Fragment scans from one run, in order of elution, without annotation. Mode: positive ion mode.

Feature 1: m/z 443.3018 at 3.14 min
309.2093  21%
323.2252  100%
341.2378  2%
383.2463  14%
383.2821  6%

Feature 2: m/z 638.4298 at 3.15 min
59.0627  19%
220.0966  1%
294.2057  2%
337.0344  1%
363.1780  1%
508.1726  1%
526.2093  1%
553.2621  1%
565.2477  1%
582.2305  1%
582.2513  3%
593.3456  2%
593.3774  1%
620.3016  1%
621.3065  8%
638.4235  100%

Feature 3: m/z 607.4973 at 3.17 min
323.2253  100%
341.2356  2%
607.4940  90%

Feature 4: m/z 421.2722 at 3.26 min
88.1125  2%
89.0598  2%
113.0004  15%
139.0077  3%
169.0261  61%
177.1078  3%
256.9262  2%
256.9962  3%
262.9894  3%
300.9964  3%
314.0030  4%
320.2009  2%
321.1508  4%
326.0383  7%
338.1557  3%
339.2001  2%
339.2134  2%
372.9742  2%
404.2321  2%
404.2487  2%
404.3557  2%
421.2710  100%

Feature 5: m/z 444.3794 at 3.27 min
59.0632  40%
74.0987  3%
88.1136  1%
102.1262  1%
165.0897  1%
185.1137  2%
315.1817  2%
323.2116  2%
323.2265  2%
324.2289  9%
384.2489  3%
384.2711  2%
409.3551  2%
427.2996  3%
427.3869  1%
444.3784  100%

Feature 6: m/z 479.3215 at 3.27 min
59.0633  4%
88.1136  100%
89.1166  23%
479.3242  15%

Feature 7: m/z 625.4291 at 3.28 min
141.0150  2%
165.0896  34%
166.0921  12%
431.3889  28%
432.3903  100%
521.2211  7%
565.2256  4%
565.2485  4%
565.3449  2%
608.4059  4%
608.4299  12%

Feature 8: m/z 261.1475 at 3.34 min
54.9897  2%
88.1120  3%
98.9763  100%
99.9796  11%
103.0843  8%
140.0053  13%
141.0068  37%
159.0014  10%
159.0308  51%
160.0027  28%
160.0329  19%
163.1508  7%
177.0758  7%
200.0520  12%
201.0694  4%
244.1292  13%

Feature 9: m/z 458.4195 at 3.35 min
88.1135  100%
338.2020  2%
398.2938  12%
458.4217  82%

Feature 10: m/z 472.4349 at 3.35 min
60.0837  4%
74.1024  2%
100.1128  9%
102.1290  100%
413.2666  71%
414.2778  38%
455.4078  10%
472.4405  96%

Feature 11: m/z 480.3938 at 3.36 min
59.0618  2%
88.1134  62%
89.1161  24%
90.0937  2%
90.1183  3%
207.0334  2%
267.1766  2%
338.1957  3%
372.9740  1%
420.2023  2%
463.1906  2%
463.3789  2%
480.3952  100%

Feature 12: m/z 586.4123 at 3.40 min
119.0874  14%
135.0800  6%
273.2564  3%
281.1374  3%
289.2502  4%
413.2750  3%
425.3299  3%
435.3112  2%
569.3823  100%
569.4872  2%
586.4130  56%

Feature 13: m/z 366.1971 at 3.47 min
88.1127  39%
201.0449  11%
269.2484  2%
279.0944  100%
279.1837  3%
282.1858  4%
283.1705  2%
306.1668  3%
331.2450  3%
349.2411  6%
349.2907  4%
349.3068  2%

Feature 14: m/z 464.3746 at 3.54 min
74.0980  55%
88.1126  5%
149.0234  2%
165.0905  32%
179.1059  1%
223.0610  1%
341.0154  6%
343.0145  3%
391.2820  2%
429.0882  10%
429.3717  25%
431.0856  3%
447.1056  6%
447.2911  3%
464.3724  100%

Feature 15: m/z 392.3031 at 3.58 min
57.0722  3%
71.0874  4%
113.1325  3%
149.0232  100%
150.0263  51%
167.0336  14%
168.0368  7%
262.1523  2%
279.1581  4%
280.1608  9%

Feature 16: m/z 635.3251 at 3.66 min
163.1109  2%
215.1416  1%
219.1734  4%
223.0523  1%
241.1933  1%
271.2061  1%
279.1116  2%
305.0347  1%
335.1759  1%
361.0947  2%
411.0814  1%
417.1561  1%
467.1374  7%
523.1996  16%
579.2628  23%
635.3247  100%

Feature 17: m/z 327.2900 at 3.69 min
80.9759  4%
88.1124  21%
98.9848  100%
137.0166  6%
152.0630  15%
153.0685  15%
155.0808  4%
171.0771  6%
174.9903  47%
187.0324  5%
215.0222  20%
228.0955  5%
229.1011  7%
233.0345  7%
239.2337  11%
250.9996  58%
251.0462  9%
268.1260  8%
309.2767  42%
309.3197  8%
310.1735  4%
327.2873  37%

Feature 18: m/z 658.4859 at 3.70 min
133.0648  2%
133.0843  1%
177.0900  22%
268.1899  1%
459.2592  4%
641.3881  1%
641.4670  1%
656.2156  1%
658.4851  100%

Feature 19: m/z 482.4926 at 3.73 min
88.1132  100%
89.0610  10%
89.1163  6%
133.0860  19%
169.0215  11%
177.1138  9%
283.1752  75%
297.1541  15%
327.2935  19%
328.2926  64%
414.2634  14%
422.2728  23%
429.3717  6%
429.4111  8%
441.3053  7%
441.3330  6%
447.3794  10%
464.3199  18%
465.3335  8%
465.3809  38%
465.4259  6%
482.4955  92%

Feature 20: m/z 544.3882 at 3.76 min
88.1140  12%
135.0803  2%
153.1432  1%
154.0962  7%
154.1276  5%
167.9923  8%
173.0979  2%
184.0723  2%
224.0251  2%
227.0013  4%
227.0820  11%
355.2858  2%
391.2860  3%
410.3220  4%
413.2682  13%
422.8369  3%
477.4077  2%
509.3333  17%
527.3458  4%
527.4875  2%
542.3809  5%
544.3898  100%

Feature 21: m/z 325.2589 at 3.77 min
84.0847  8%
86.0998  5%
88.1132  100%
127.0871  19%
138.0914  5%
178.0743  3%
180.1742  12%
181.0593  3%
208.1688  51%
223.1109  8%
224.1142  10%
224.1776  10%
238.1563  32%
240.2150  4%
242.1815  5%
242.1917  7%
266.1623  3%
283.1204  3%
283.1775  11%
307.1738  3%
308.1655  8%
308.2592  26%

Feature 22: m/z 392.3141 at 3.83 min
57.0728  2%
71.0875  4%
113.1329  2%
149.0229  100%
150.0261  51%
167.0334  14%
168.0368  7%
262.1514  2%
279.1586  4%
280.1615  8%

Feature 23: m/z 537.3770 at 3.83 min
69.0356  6%
88.1122  5%
99.0482  3%
111.0422  3%
119.0841  4%
129.0537  17%
147.0672  10%
239.2351  12%
282.0562  5%
385.2931  100%
403.3058  97%
442.1282  3%
450.2665  6%
477.3195  4%
519.3705  10%
537.3790  90%

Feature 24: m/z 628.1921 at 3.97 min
171.0793  5%
207.0317  6%
223.0636  22%
238.1524  5%
241.0722  3%
266.9976  16%
281.0494  17%
297.0808  8%
341.0162  21%
355.0692  86%
371.1005  100%
413.2642  4%
414.2732  5%
429.0865  13%
445.1195  29%
517.2467  7%
555.2286  3%
593.1521  9%
611.1660  5%
611.2923  24%
611.4288  6%
628.1904  75%

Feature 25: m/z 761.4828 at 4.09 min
179.1055  4%
219.1738  86%
688.3932  4%
744.4509  12%
761.4810  100%

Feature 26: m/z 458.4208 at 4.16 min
88.0795  2%
88.1135  100%
173.0390  2%
398.2931  15%
458.4191  91%

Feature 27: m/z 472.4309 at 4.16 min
100.1132  3%
102.1285  100%
219.1738  8%
297.1850  15%
301.1458  3%
351.2564  29%
352.2586  79%
353.2497  3%
370.2722  5%
395.3597  4%
399.2406  3%
412.2802  20%
412.3168  10%
413.2664  77%
414.2724  64%
437.2688  3%
437.3573  3%
437.3883  4%
455.2885  2%
455.3023  10%
472.4333  46%

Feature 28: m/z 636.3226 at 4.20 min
563.2305  3%
589.2830  10%
619.2935  100%
636.3193  13%

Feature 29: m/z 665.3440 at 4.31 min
119.0846  13%
133.0661  11%
235.1488  7%
237.1624  22%
279.1218  7%
307.1163  4%
411.1851  5%
413.1927  4%
413.2640  5%
413.2794  2%
429.1930  7%
441.1918  4%
531.2619  5%
531.2810  2%
545.2335  3%
545.2584  12%
605.4111  3%
606.3092  2%
630.5435  2%
648.4273  2%
663.2366  2%
665.3466  100%

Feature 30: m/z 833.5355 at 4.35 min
163.1117  3%
219.1750  13%
362.1708  3%
380.1828  1%
413.2679  2%
468.2115  3%
486.2168  2%
524.2748  3%
542.2859  3%
592.2559  1%
598.3453  1%
630.3195  2%
648.3112  1%
648.3299  2%
658.3675  1%
686.3761  7%
704.3873  15%
742.4147  1%
742.4503  1%
760.4534  9%
816.5176  3%
833.5430  100%

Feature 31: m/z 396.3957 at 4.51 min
59.0628  100%
88.1119  10%
102.1301  8%
109.0974  3%
121.0989  2%
172.0419  3%
268.2721  3%
284.1716  4%
295.1247  3%
295.1812  5%
306.3136  3%
309.1986  6%
309.2308  3%
338.3462  3%
351.3422  4%
361.3435  2%
378.2284  2%
379.2057  4%
379.3045  6%
379.3313  4%
379.3586  6%
396.3935  98%

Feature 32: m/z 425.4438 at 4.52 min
59.0697  4%
88.0775  3%
88.1129  100%
102.1263  14%
133.0884  3%
147.0944  3%
149.0225  4%
239.1503  6%
240.1529  10%
321.9012  3%
338.2198  5%
342.1570  3%
345.2642  2%
365.1919  3%
369.2434  2%
389.3740  2%
407.2606  2%
407.4006  3%
408.3419  13%
425.4476  32%

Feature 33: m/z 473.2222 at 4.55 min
117.0100  3%
147.0202  20%
147.1170  4%
159.0200  4%
165.0302  9%
210.9916  6%
215.0822  2%
225.0666  2%
229.0023  9%
305.0330  10%
361.0958  22%
387.1464  2%
417.1570  100%
473.2195  43%

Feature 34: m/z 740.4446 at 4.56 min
88.1124  6%
102.1293  3%
184.0730  3%
297.1345  4%
324.3216  20%
324.3361  4%
350.3404  100%
413.2683  3%
414.2559  7%
491.3643  6%
576.7828  2%
653.3035  7%
678.2816  2%
678.8239  9%
740.4539  72%

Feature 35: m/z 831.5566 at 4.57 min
163.1120  6%
184.0735  13%
219.1742  19%
231.1731  10%
378.1651  11%
413.2680  100%
441.2942  87%
484.2015  26%
495.1903  3%
540.2571  8%
540.2755  5%
590.2495  11%
646.3105  33%
702.3705  71%
702.4138  2%
758.4272  25%
758.4563  9%
769.8101  3%
771.4968  2%
796.5435  4%
814.4543  6%
814.5015  18%

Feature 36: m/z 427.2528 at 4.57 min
88.1138  11%
102.1304  2%
151.1479  2%
164.9832  9%
179.0010  20%
180.9845  1%
192.9822  1%
194.9915  3%
247.0661  12%
261.0829  2%
263.0455  1%
329.1400  2%
392.3862  3%
410.3432  1%
410.4145  5%
427.2506  100%

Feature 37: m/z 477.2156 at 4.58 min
57.0729  2%
147.1163  3%
159.0798  4%
193.0401  3%
205.0403  3%
213.1630  5%
215.1424  15%
223.0513  22%
241.0614  3%
243.1744  6%
271.2055  26%
279.1136  39%
297.1256  2%
305.0334  21%
335.1770  71%
343.0862  2%
361.0961  54%
417.1580  100%
477.2171  10%

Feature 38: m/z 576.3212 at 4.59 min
88.1132  21%
102.1300  5%
186.1602  3%
217.1686  2%
299.0235  7%
315.0596  9%
423.0171  3%
463.0480  33%
479.0829  100%
503.2799  4%
503.3015  2%
505.4503  2%
520.1074  87%
523.4415  4%
535.1200  2%
535.1437  3%
535.1617  2%
541.4269  2%
559.3538  7%
559.3948  4%
559.4772  21%
576.3165  82%

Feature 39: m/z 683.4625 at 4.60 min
272.2083  2%
335.1708  2%
336.1820  3%
337.1830  3%
454.1288  4%
455.1263  3%
509.1757  3%
510.1894  15%
511.1910  19%
566.2515  7%
567.2523  15%
621.3207  5%
622.3128  15%
623.3135  100%
624.4354  5%
683.4658  41%

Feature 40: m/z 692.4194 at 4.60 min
88.1110  10%
302.1543  6%
356.9758  5%
413.2617  2%
414.2654  15%
570.1794  2%
605.3051  30%
605.3278  4%
692.4159  100%

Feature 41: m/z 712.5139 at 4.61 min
74.0589  1%
88.0730  2%
88.1128  28%
89.1167  8%
92.0667  2%
453.1154  5%
565.2578  2%
621.3071  28%
624.3066  3%
643.2893  11%
644.2922  10%
694.3225  3%
694.3630  21%
694.4016  2%
694.4135  3%
708.4112  4%
712.5098  100%

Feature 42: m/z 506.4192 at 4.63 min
88.1125  85%
116.1415  4%
377.0867  12%
377.1895  12%
429.2317  4%
433.1499  13%
433.2544  6%
471.2220  9%
489.3122  49%
506.4211  100%

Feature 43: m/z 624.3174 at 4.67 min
223.0521  2%
224.0551  2%
225.0565  1%
271.2074  1%
272.2082  2%
273.2088  1%
279.1134  1%
280.1171  2%
281.1221  2%
335.1750  1%
336.1811  2%
337.1846  2%
338.1871  1%
454.1249  1%
455.1276  4%
456.1303  4%
510.1877  2%
511.1887  12%
512.1920  18%
567.2529  5%
568.2520  16%
624.3185  100%

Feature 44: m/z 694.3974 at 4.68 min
74.0984  10%
184.0744  1%
509.1838  1%
565.2483  1%
579.5327  13%
621.3085  11%
622.3207  1%
692.1969  1%
694.3987  100%

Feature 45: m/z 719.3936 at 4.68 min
99.0936  11%
184.0733  100%
325.0800  3%
325.0964  3%
367.0956  4%
391.1369  4%
603.1876  3%
659.2511  12%
701.5477  11%
701.5810  3%
716.9631  4%
719.3917  48%

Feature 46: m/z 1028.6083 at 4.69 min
391.2836  2%
509.1826  5%
565.2474  9%
621.3090  100%
638.3361  38%
1028.6125  14%

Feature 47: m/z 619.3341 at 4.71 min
265.0910  10%
335.1838  6%
337.1464  24%
337.1829  9%
361.1058  6%
431.1467  33%
509.1722  100%
563.2302  11%
565.2455  15%
601.4724  16%
602.3156  12%
602.3613  36%

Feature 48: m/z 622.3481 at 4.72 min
215.1421  5%
216.1455  4%
223.0507  18%
224.0542  10%
241.0613  3%
271.2046  10%
272.2080  13%
279.1136  17%
280.1168  14%
335.1759  15%
336.1796  20%
397.0574  5%
398.0615  6%
433.1521  5%
434.1547  7%
453.1210  19%
454.1247  31%
509.1831  41%
510.1862  100%
565.2455  15%
566.2487  82%
620.3275  3%

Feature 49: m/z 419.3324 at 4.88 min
57.0731  7%
71.0881  16%
85.1027  11%
127.1485  14%
149.0230  100%
167.0334  3%
275.1637  24%
293.1733  8%

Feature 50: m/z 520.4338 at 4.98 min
88.0781  2%
88.1132  83%
102.1276  6%
350.1889  2%
414.2692  5%
414.2897  2%
503.2965  2%
520.4351  100%

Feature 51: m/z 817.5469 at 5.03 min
163.1107  5%
179.1051  6%
219.1733  21%
308.1217  1%
346.1713  1%
364.1849  5%
470.2275  11%
503.2890  1%
526.2886  10%
576.2686  4%
582.3522  4%
632.3310  14%
688.3919  50%
697.5252  2%
713.4881  2%
744.4557  26%
800.5165  16%
817.5448  100%

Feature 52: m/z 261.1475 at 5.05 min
71.9496  6%
88.1129  9%
98.9747  100%
99.9781  23%
140.0009  27%
140.9838  7%
141.0038  16%
141.0354  6%
158.9936  14%
159.0293  45%
160.0009  11%
160.0369  32%
174.1150  5%
177.0649  5%
177.0818  5%
201.0291  16%
201.0629  7%
201.0783  6%
201.0914  4%
219.1305  15%
243.2192  5%
244.1468  5%

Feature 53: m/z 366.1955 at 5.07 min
88.1126  41%
181.0614  3%
201.0446  9%
223.1070  3%
265.1272  3%
279.0928  100%
282.1775  2%
282.1902  3%
283.1776  3%
284.2937  30%
324.1913  3%
331.2619  3%
349.2985  5%
366.1973  31%

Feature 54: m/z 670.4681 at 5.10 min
119.0854  15%
135.0780  4%
239.2368  9%
367.2880  2%
373.3449  3%
385.2950  25%
501.3578  13%
519.3671  46%
653.3779  5%
653.4468  100%
670.4736  61%

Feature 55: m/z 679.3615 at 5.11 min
59.0622  5%
184.0728  25%
185.0752  4%
677.3250  1%
679.3612  100%

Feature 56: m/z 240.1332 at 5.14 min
84.0820  5%
85.0415  27%
88.1130  4%
106.0345  2%
127.0861  61%
149.0235  5%
153.1020  11%
155.1172  4%
156.0792  4%
157.0972  3%
157.1306  3%
164.0769  3%
180.9815  5%
181.0964  4%
195.1233  5%
197.0870  3%
198.0892  9%
198.1262  7%
198.1606  3%
223.1132  3%
223.1578  9%
240.1355  100%

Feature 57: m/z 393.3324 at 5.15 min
57.0744  3%
71.0870  5%
113.1327  3%
114.1352  2%
149.0223  100%
150.0262  84%
151.0282  52%
167.0334  10%
168.0371  12%
169.0385  9%
262.1500  2%
263.1531  3%
280.1622  7%
281.1635  11%
393.3326  27%

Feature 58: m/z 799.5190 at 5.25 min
149.0221  3%
150.0272  1%
167.0331  1%
184.0722  1%
217.1593  2%
219.1727  2%
234.1834  1%
261.1480  1%
279.1584  2%
391.2834  12%
392.2868  12%
444.2183  3%
500.4791  1%
503.2888  1%
650.4207  1%
680.4304  3%
723.5342  1%
739.5170  1%
740.4208  1%
740.4646  2%
799.5248  100%

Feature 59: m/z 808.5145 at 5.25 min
184.0718  3%
540.4730  6%
643.4166  2%
662.4730  2%
663.4726  6%
664.4636  14%
723.5388  55%
808.5153  100%

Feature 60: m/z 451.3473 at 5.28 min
59.0629  51%
60.0646  9%
60.0846  15%
61.0864  3%
88.1140  8%
102.1285  29%
149.0235  8%
150.0277  5%
195.1119  3%
351.2458  4%
352.3571  100%
364.2347  7%
364.3496  3%
368.1871  4%
390.9893  4%
391.2091  4%
391.2859  7%
391.3166  8%
392.2893  11%
398.2242  5%
409.3350  3%
434.3352  20%

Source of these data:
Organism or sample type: Homo sapiens
Clinical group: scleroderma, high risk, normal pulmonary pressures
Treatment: rest
Method: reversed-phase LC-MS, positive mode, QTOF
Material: plasma
Project: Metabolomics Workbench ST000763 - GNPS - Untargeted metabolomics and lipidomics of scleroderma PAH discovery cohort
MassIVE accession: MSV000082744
